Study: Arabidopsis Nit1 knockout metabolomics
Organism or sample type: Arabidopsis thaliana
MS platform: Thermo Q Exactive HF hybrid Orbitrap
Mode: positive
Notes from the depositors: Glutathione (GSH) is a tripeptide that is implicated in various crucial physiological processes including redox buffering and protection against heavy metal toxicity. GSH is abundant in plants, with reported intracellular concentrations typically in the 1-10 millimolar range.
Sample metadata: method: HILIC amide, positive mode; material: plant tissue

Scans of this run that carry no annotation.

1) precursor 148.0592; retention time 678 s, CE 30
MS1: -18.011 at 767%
55.0546 69
63.0066 62
84.0444 68
89.0219 63
148.0595 100

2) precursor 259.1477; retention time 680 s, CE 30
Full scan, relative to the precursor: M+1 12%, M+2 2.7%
81.9468 26
120.9704 28
154.9697 100
179.0263 33

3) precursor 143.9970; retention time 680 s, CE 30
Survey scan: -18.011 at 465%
58.9437 50
73.9711 52
98.0602 100
133.0626 59

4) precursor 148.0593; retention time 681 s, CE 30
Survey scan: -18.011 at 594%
55.0546 50
68.9803 42
82.0656 45
92.0650 50
103.0381 100
143.8328 50
148.0603 81

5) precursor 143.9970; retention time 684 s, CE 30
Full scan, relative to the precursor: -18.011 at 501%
98.0604 100
116.9721 98

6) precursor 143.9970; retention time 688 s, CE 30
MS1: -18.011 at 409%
50.9284 37
98.0601 100
103.0998 41

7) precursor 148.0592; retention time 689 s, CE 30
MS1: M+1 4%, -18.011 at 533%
55.0547 64
91.0339 48
98.8890 48
103.0383 46
148.0597 100

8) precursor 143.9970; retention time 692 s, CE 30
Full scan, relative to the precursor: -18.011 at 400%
56.0344 47
95.9337 46
98.0599 100

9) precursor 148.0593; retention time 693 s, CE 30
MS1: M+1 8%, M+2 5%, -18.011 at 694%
55.0546 65
62.0504 48
63.0066 100
67.8975 46
82.0649 56
98.0610 49
114.1347 58
148.0598 63

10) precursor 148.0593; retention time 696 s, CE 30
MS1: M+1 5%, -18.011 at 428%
53.9411 45
55.0545 100
63.0066 48
103.0372 75
148.0591 95

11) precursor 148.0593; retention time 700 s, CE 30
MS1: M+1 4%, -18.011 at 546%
63.0070 60
78.2987 55
84.0443 74
100.1769 49
148.0594 100

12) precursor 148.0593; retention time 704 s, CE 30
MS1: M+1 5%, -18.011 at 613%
53.0093 42
55.0545 52
63.0070 54
103.0379 60
148.0593 100
